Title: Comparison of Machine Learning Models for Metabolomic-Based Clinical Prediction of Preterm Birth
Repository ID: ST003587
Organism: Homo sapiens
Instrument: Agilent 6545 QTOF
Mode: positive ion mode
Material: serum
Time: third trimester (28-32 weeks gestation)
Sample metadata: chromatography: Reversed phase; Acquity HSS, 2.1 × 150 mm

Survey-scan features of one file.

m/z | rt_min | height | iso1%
199.094 | 4.93 | 2.7e3 | 14
217.154 | 4.94 | 3.6e3 | 11
340.177 | 4.94 | 1.3e3 | 30
657.368 | 4.94 | 7.1e2 | 49
383.195 | 4.94 | 1.3e3 | 28
387.161 | 4.95 | 2.6e3 | 19
132.080 | 4.95 | 8.2e2 | -
435.217 | 4.95 | 7.5e2 | -
178.086 | 4.96 | 1.9e3 | -
159.092 | 4.96 | 1.0e3 | -
109.064 | 4.96 | 4.1e3 | -
169.086 | 4.96 | 3.9e3 | 9
124.533 | 4.96 | 1.4e3 | -
327.140 | 4.96 | 1.3e3 | -
183.101 | 4.96 | 1.3e3 | -
136.075 | 4.96 | 8.9e2 | -
121.089 | 4.97 | 8.1e2 | -
140.094 | 4.97 | 3.8e3 | -
649.876 | 4.97 | 1.2e3 | -
465.265 | 4.98 | 2.5e3 | 20
207.062 | 4.98 | 1.2e3 | -
238.179 | 4.98 | 8.8e2 | -
140.596 | 4.98 | 6.7e2 | -
210.110 | 4.99 | 1.6e3 | -
263.124 | 4.99 | 1.0e3 | -
213.146 | 4.99 | 1.4e3 | -
760.945 | 4.99 | 1.1e3 | -
179.064 | 5.00 | 5.0e3 | 11
281.098 | 5.00 | 1.7e3 | -
261.109 | 5.00 | 1.0e3 | -
207.098 | 5.01 | 4.1e3 | -
231.122 | 5.01 | 2.6e3 | 14
705.411 | 5.01 | 1.4e3 | 75
275.124 | 5.01 | 1.7e3 | -
196.094 | 5.01 | 1.4e3 | -
164.557 | 5.01 | 1.0e3 | -
761.447 | 5.02 | 1.2e3 | -
213.110 | 5.02 | 9.8e2 | -
372.224 | 5.02 | 7.0e2 | -
872.012 | 5.02 | 1.3e3 | 58
175.073 | 5.02 | 9.0e2 | -
237.159 | 5.02 | 8.7e2 | -
211.131 | 5.03 | 7.3e2 | -
816.479 | 5.03 | 1.3e3 | 88
362.189 | 5.03 | 1.2e3 | 39
208.098 | 5.03 | 8.0e2 | -
188.128 | 5.04 | 7.1e2 | -
927.547 | 5.05 | 1.1e3 | -
255.054 | 5.05 | 7.1e2 | -
153.090 | 5.05 | 2.8e3 | -
171.101 | 5.05 | 1.6e3 | -
872.515 | 5.05 | 1.2e3 | -
125.541 | 5.05 | 1.0e3 | -
167.038 | 5.05 | 9.0e2 | -
257.099 | 5.05 | 8.7e2 | -
817.481 | 5.05 | 7.7e2 | -
181.084 | 5.06 | 3.2e3 | -
361.182 | 5.06 | 1.5e3 | -
114.091 | 5.06 | 1.1e3 | -
165.090 | 5.06 | 9.6e2 | -
155.070 | 5.06 | 8.6e2 | -
95.085 | 5.06 | 8.1e2 | -
257.129 | 5.06 | 7.2e2 | -
158.063 | 5.07 | 6.7e2 | -
219.099 | 5.07 | 1.1e3 | -
928.048 | 5.07 | 1.0e3 | 79
199.094 | 5.08 | 4.3e3 | 9
401.176 | 5.08 | 2.0e3 | 17
984.082 | 5.08 | 7.0e2 | 72
299.145 | 5.08 | 2.3e3 | 16
201.111 | 5.08 | 9.7e2 | -
149.552 | 5.08 | 9.5e2 | -
263.086 | 5.08 | 8.6e2 | -
177.089 | 5.10 | 1.7e3 | -
313.125 | 5.10 | 1.4e3 | -
244.107 | 5.10 | 8.3e2 | -
317.156 | 5.10 | 1.2e3 | -
221.078 | 5.10 | 1.2e3 | -
251.184 | 5.11 | 5.4e3 | 14
335.137 | 5.11 | 4.1e3 | 14
212.059 | 5.11 | 2.3e3 | -
104.043 | 5.11 | 1.8e3 | -
509.291 | 5.11 | 1.4e3 | 23
167.593 | 5.11 | 1.2e3 | -
983.080 | 5.11 | 8.9e2 | -
124.557 | 5.11 | 3.8e3 | -
384.203 | 5.11 | 7.4e2 | 42
150.089 | 5.12 | 2.7e3 | -
145.070 | 5.12 | 2.5e3 | -
213.146 | 5.12 | 2.4e3 | -
983.582 | 5.12 | 1.1e3 | -
255.083 | 5.12 | 1.1e3 | -
259.151 | 5.12 | 7.1e2 | -
287.145 | 5.13 | 2.1e3 | -
232.984 | 5.13 | 2.7e3 | -
125.096 | 5.14 | 9.0e2 | -
228.121 | 5.15 | 1.0e3 | -
267.994 | 5.15 | 9.5e2 | -
167.070 | 5.16 | 7.8e2 | -
157.133 | 5.17 | 2.7e3 | -
247.093 | 5.18 | 1.9e3 | 18
269.099 | 5.18 | 2.0e3 | -
297.179 | 5.18 | 1.0e3 | -
256.165 | 5.18 | 8.0e2 | -
257.098 | 5.19 | 6.8e2 | -
406.214 | 5.19 | 9.4e2 | -
553.317 | 5.20 | 7.5e2 | -
225.109 | 5.21 | 4.1e3 | -
164.104 | 5.21 | 3.9e3 | -
240.120 | 5.21 | 2.4e3 | -
249.078 | 5.21 | 1.7e3 | -
224.126 | 5.21 | 9.2e2 | -
267.156 | 5.21 | 4.2e3 | 12
405.208 | 5.21 | 1.4e3 | -
249.109 | 5.22 | 3.5e3 | 10
210.111 | 5.22 | 7.4e2 | -
263.124 | 5.23 | 2.8e3 | 14
249.132 | 5.23 | 1.5e3 | -
194.117 | 5.23 | 1.2e3 | -
282.205 | 5.23 | 7.4e2 | -
291.111 | 5.24 | 2.6e3 | -
167.106 | 5.24 | 1.4e3 | -
135.044 | 5.24 | 1.2e3 | -
148.543 | 5.24 | 6.8e2 | -
208.130 | 5.24 | 1.3e3 | -
173.080 | 5.24 | 1.2e3 | -
217.106 | 5.25 | 3.8e3 | 12
123.057 | 5.25 | 1.5e3 | -
455.186 | 5.25 | 8.2e2 | -
205.083 | 5.26 | 3.2e3 | -
190.122 | 5.26 | 8.9e2 | -
312.143 | 5.26 | 3.5e3 | -
317.192 | 5.27 | 4.2e3 | -
283.114 | 5.27 | 3.3e3 | 15
209.078 | 5.29 | 1.9e3 | -
386.240 | 5.29 | 7.1e2 | -
321.130 | 5.29 | 2.4e3 | 19
305.135 | 5.29 | 1.5e3 | 14
275.124 | 5.29 | 7.9e2 | -
295.150 | 5.30 | 3.8e3 | -
227.089 | 5.30 | 7.7e2 | -
383.202 | 5.31 | 2.9e3 | 16
353.119 | 5.31 | 2.7e3 | 15
223.072 | 5.31 | 1.6e3 | 17
389.179 | 5.31 | 1.4e3 | 24
251.089 | 5.31 | 1.0e3 | -
172.133 | 5.31 | 7.7e2 | -
337.124 | 5.31 | 1.3e3 | -
253.104 | 5.32 | 4.5e3 | 11
239.126 | 5.32 | 2.0e3 | -
288.125 | 5.33 | 1.1e3 | -
287.124 | 5.33 | 8.3e2 | -
479.281 | 5.34 | 4.0e3 | 21
327.140 | 5.34 | 1.9e3 | -
281.098 | 5.34 | 1.5e3 | -
225.146 | 5.34 | 6.7e2 | -
186.148 | 5.34 | 1.3e3 | -
449.234 | 5.34 | 1.0e3 | -
149.044 | 5.35 | 1.3e3 | -
223.093 | 5.36 | 4.9e3 | 12
197.078 | 5.36 | 2.0e3 | -
231.023 | 5.36 | 1.1e3 | -
265.104 | 5.37 | 2.0e3 | 16
245.114 | 5.37 | 1.5e3 | -
163.073 | 5.38 | 9.2e2 | -
253.067 | 5.38 | 6.9e2 | -
195.063 | 5.38 | 8.3e2 | -
267.120 | 5.39 | 4.1e3 | 12
275.088 | 5.39 | 8.8e2 | -
225.073 | 5.39 | 7.0e2 | -
209.048 | 5.39 | 2.3e3 | 11
167.038 | 5.39 | 1.1e3 | -
240.193 | 5.40 | 1.2e3 | -
208.064 | 5.40 | 7.8e2 | -
276.180 | 5.40 | 6.8e2 | -
153.090 | 5.40 | 2.4e3 | -
215.065 | 5.41 | 5.0e3 | -
125.541 | 5.42 | 2.3e3 | -
174.185 | 5.42 | 7.6e2 | -
219.099 | 5.42 | 3.1e3 | 13
112.084 | 5.42 | 1.2e3 | -
630.740 | 5.43 | 7.9e2 | 73
345.092 | 5.43 | 7.8e2 | -
213.120 | 5.43 | 1.0e3 | -
233.114 | 5.43 | 7.1e2 | -
272.163 | 5.44 | 2.4e3 | -
619.750 | 5.44 | 1.9e3 | 53
638.723 | 5.44 | 1.9e3 | 67
183.101 | 5.44 | 9.6e2 | -
286.200 | 5.44 | 8.6e2 | -
209.114 | 5.45 | 3.7e3 | -
523.307 | 5.45 | 2.5e3 | 24
163.133 | 5.46 | 2.9e3 | -
355.135 | 5.46 | 1.7e3 | -
221.078 | 5.47 | 1.7e3 | -
295.114 | 5.48 | 1.2e3 | -
313.125 | 5.48 | 8.4e2 | -
232.190 | 5.48 | 7.8e2 | -
274.177 | 5.48 | 1.6e3 | -
287.145 | 5.48 | 1.3e3 | -
312.178 | 5.48 | 8.0e2 | -
241.203 | 5.49 | 3.9e3 | 28
279.119 | 5.49 | 2.0e3 | -
123.080 | 5.50 | 1.9e3 | -
282.205 | 5.50 | 3.6e3 | 17
213.048 | 5.50 | 7.4e2 | -
199.081 | 5.50 | 7.0e2 | -
273.168 | 5.51 | 5.1e3 | -
253.104 | 5.51 | 3.2e3 | 14
171.102 | 5.51 | 2.9e3 | 10
180.033 | 5.51 | 1.4e3 | -
403.169 | 5.51 | 7.3e2 | -
335.143 | 5.51 | 7.0e2 | -
272.158 | 5.51 | 6.7e2 | -
211.094 | 5.52 | 5.5e3 | 9
233.075 | 5.52 | 4.1e3 | 9
281.135 | 5.52 | 2.1e3 | 17
309.166 | 5.52 | 1.9e3 | 22
235.093 | 5.52 | 1.5e3 | -
125.096 | 5.52 | 1.4e3 | -
421.179 | 5.52 | 1.2e3 | -
331.165 | 5.52 | 1.0e3 | -
259.118 | 5.52 | 7.3e2 | -
291.179 | 5.52 | 7.2e2 | -
165.067 | 5.52 | 6.9e2 | -
134.546 | 5.52 | 5.2e3 | -
227.059 | 5.52 | 4.7e3 | -
208.085 | 5.52 | 3.1e3 | 20
415.162 | 5.52 | 2.2e3 | 17
268.084 | 5.52 | 1.3e3 | -
139.006 | 5.53 | 1.7e3 | -
191.115 | 5.53 | 1.4e3 | -
284.056 | 5.53 | 8.0e2 | -
283.049 | 5.53 | 7.8e2 | -
567.333 | 5.53 | 1.5e3 | 26
290.195 | 5.53 | 7.0e2 | -
309.129 | 5.54 | 1.5e3 | -
233.137 | 5.54 | 2.1e3 | -
321.129 | 5.54 | 1.8e3 | -
230.099 | 5.54 | 8.1e2 | -
277.101 | 5.55 | 1.8e3 | -
156.560 | 5.55 | 1.6e3 | -
215.127 | 5.55 | 4.4e3 | 14
216.195 | 5.55 | 1.2e3 | -
453.184 | 5.55 | 1.0e3 | -
271.151 | 5.56 | 3.1e3 | -
345.187 | 5.56 | 2.2e3 | -
154.122 | 5.56 | 5.1e3 | 10
202.017 | 5.59 | 1.6e3 | -
208.034 | 5.59 | 1.1e3 | -
375.197 | 5.59 | 9.5e2 | -
213.073 | 5.59 | 7.8e2 | -
305.098 | 5.59 | 7.1e2 | -
270.139 | 5.59 | 7.1e2 | -
283.151 | 5.59 | 3.4e3 | 15
160.991 | 5.59 | 2.8e3 | -
198.148 | 5.59 | 1.1e3 | -
235.153 | 5.59 | 9.5e2 | -
563.197 | 5.60 | 1.9e3 | 19
329.155 | 5.60 | 1.4e3 | -
101.059 | 5.60 | 1.0e3 | -
450.273 | 5.60 | 1.2e3 | -
231.170 | 5.61 | 2.0e3 | -
197.115 | 5.61 | 1.3e3 | -
280.153 | 5.61 | 8.3e2 | -
331.150 | 5.61 | 1.6e3 | -
285.166 | 5.62 | 2.0e3 | 20
205.083 | 5.63 | 2.8e3 | 14
611.358 | 5.63 | 9.0e2 | -
388.231 | 5.63 | 8.0e2 | -
271.114 | 5.63 | 3.2e3 | 13
238.141 | 5.63 | 1.6e3 | -
139.075 | 5.63 | 7.0e2 | -
217.081 | 5.64 | 2.6e3 | 11
275.079 | 5.64 | 1.9e3 | -
177.088 | 5.64 | 1.5e3 | -
292.069 | 5.64 | 8.0e2 | -
173.117 | 5.64 | 5.5e3 | 10
109.101 | 5.64 | 2.0e3 | -
135.554 | 5.64 | 2.0e3 | -
213.110 | 5.64 | 2.0e3 | -
210.102 | 5.64 | 1.4e3 | -
209.078 | 5.64 | 1.2e3 | -
155.106 | 5.64 | 9.4e2 | -
319.113 | 5.64 | 8.2e2 | -
307.150 | 5.65 | 2.7e3 | 20
131.001 | 5.65 | 1.7e3 | -
211.064 | 5.65 | 8.5e2 | -
99.080 | 5.65 | 7.9e2 | -
126.548 | 5.65 | 1.3e3 | -
127.112 | 5.65 | 8.4e2 | -
162.090 | 5.65 | 7.2e2 | -
186.221 | 5.66 | 1.6e3 | -
419.223 | 5.66 | 1.0e3 | -
167.118 | 5.66 | 3.9e3 | -
265.140 | 5.66 | 2.4e3 | -
303.119 | 5.66 | 1.0e3 | -
339.139 | 5.66 | 9.7e2 | -
208.130 | 5.67 | 1.8e3 | -
191.031 | 5.67 | 9.0e2 | -
234.112 | 5.68 | 4.0e3 | -
273.120 | 5.68 | 1.4e3 | -
188.106 | 5.68 | 8.4e2 | -
253.104 | 5.68 | 4.6e3 | 12
235.129 | 5.68 | 1.7e3 | -
315.104 | 5.68 | 1.2e3 | -
122.096 | 5.69 | 1.5e3 | -
263.088 | 5.69 | 8.0e2 | -
257.099 | 5.69 | 1.3e3 | -
205.133 | 5.70 | 1.0e3 | -
181.121 | 5.70 | 7.4e2 | -
198.148 | 5.70 | 4.9e3 | 13
243.156 | 5.70 | 7.3e2 | -
494.300 | 5.71 | 1.2e3 | -
207.158 | 5.73 | 3.4e3 | -
267.156 | 5.73 | 1.4e3 | -
224.185 | 5.73 | 7.0e2 | -
199.094 | 5.73 | 6.9e2 | -
493.296 | 5.74 | 5.7e3 | -
333.143 | 5.74 | 4.5e3 | 19
209.153 | 5.74 | 9.8e2 | -
232.093 | 5.74 | 2.1e3 | -
280.164 | 5.74 | 7.6e2 | -
139.111 | 5.74 | 7.1e2 | -
278.174 | 5.75 | 1.1e3 | 25
254.100 | 5.75 | 8.4e2 | -
489.161 | 5.75 | 1.7e3 | -
491.158 | 5.76 | 1.1e3 | -
365.119 | 5.76 | 1.4e3 | -
259.129 | 5.76 | 9.7e2 | -
253.141 | 5.77 | 5.4e3 | 15
397.145 | 5.77 | 4.9e3 | 16
299.145 | 5.77 | 2.0e3 | 19
355.125 | 5.77 | 1.2e3 | -
245.174 | 5.77 | 9.6e2 | -
369.150 | 5.77 | 2.0e3 | 21
241.140 | 5.77 | 1.2e3 | -
463.249 | 5.77 | 9.9e2 | -
333.213 | 5.77 | 7.3e2 | -
309.226 | 5.78 | 1.1e3 | -
224.126 | 5.78 | 1.0e3 | -
301.119 | 5.78 | 6.9e2 | -
183.078 | 5.79 | 5.1e3 | 8
98.984 | 5.79 | 1.9e3 | -
174.091 | 5.79 | 8.1e2 | -
416.351 | 5.80 | 1.1e3 | -
246.094 | 5.80 | 1.1e3 | -
343.135 | 5.80 | 1.5e3 | -
393.178 | 5.80 | 6.8e2 | -
537.322 | 5.81 | 3.7e3 | 22
301.161 | 5.81 | 1.7e3 | 21
238.141 | 5.81 | 2.8e3 | -
327.176 | 5.82 | 1.1e3 | -
169.086 | 5.82 | 1.4e3 | -
200.128 | 5.83 | 2.4e3 | -
203.104 | 5.83 | 9.5e2 | -
287.145 | 5.84 | 3.0e3 | 12
206.114 | 5.84 | 1.5e3 | -
227.126 | 5.84 | 8.3e2 | -
311.109 | 5.84 | 7.5e2 | -
269.099 | 5.84 | 4.1e3 | 14
251.089 | 5.84 | 4.0e3 | 12
225.109 | 5.84 | 1.9e3 | -
507.275 | 5.84 | 9.0e2 | -
292.069 | 5.85 | 3.8e3 | -
112.990 | 5.85 | 8.1e2 | -
99.080 | 5.85 | 4.1e3 | -
482.189 | 5.85 | 3.3e3 | 17
172.028 | 5.85 | 2.9e3 | -
235.092 | 5.85 | 2.4e3 | -
281.098 | 5.85 | 1.8e3 | -
161.064 | 5.85 | 1.4e3 | -
202.112 | 5.85 | 1.2e3 | 35
405.205 | 5.85 | 1.2e3 | -
218.087 | 5.85 | 1.1e3 | -
212.097 | 5.85 | 1.0e3 | -
155.038 | 5.85 | 9.4e2 | -
229.076 | 5.85 | 9.3e2 | -
223.048 | 5.85 | 6.8e2 | -
86.517 | 5.85 | 6.8e2 | -
205.083 | 5.86 | 5.6e3 | 12
434.158 | 5.86 | 2.3e3 | 29
191.128 | 5.86 | 2.1e3 | -
188.000 | 5.86 | 1.8e3 | -
247.086 | 5.86 | 1.8e3 | -
219.098 | 5.86 | 1.5e3 | -
71.085 | 5.86 | 1.4e3 | -
209.078 | 5.86 | 1.3e3 | -
297.169 | 5.86 | 1.0e3 | -
290.043 | 5.86 | 9.4e2 | -
156.068 | 5.86 | 9.0e2 | -
343.066 | 5.86 | 8.6e2 | -
273.070 | 5.86 | 8.0e2 | -
321.124 | 5.86 | 7.8e2 | -
237.109 | 5.86 | 3.7e3 | 15
295.114 | 5.86 | 3.7e3 | 12
273.109 | 5.86 | 2.9e3 | 15
136.056 | 5.86 | 1.3e3 | -
582.351 | 5.87 | 7.1e2 | -
351.135 | 5.87 | 6.9e2 | -
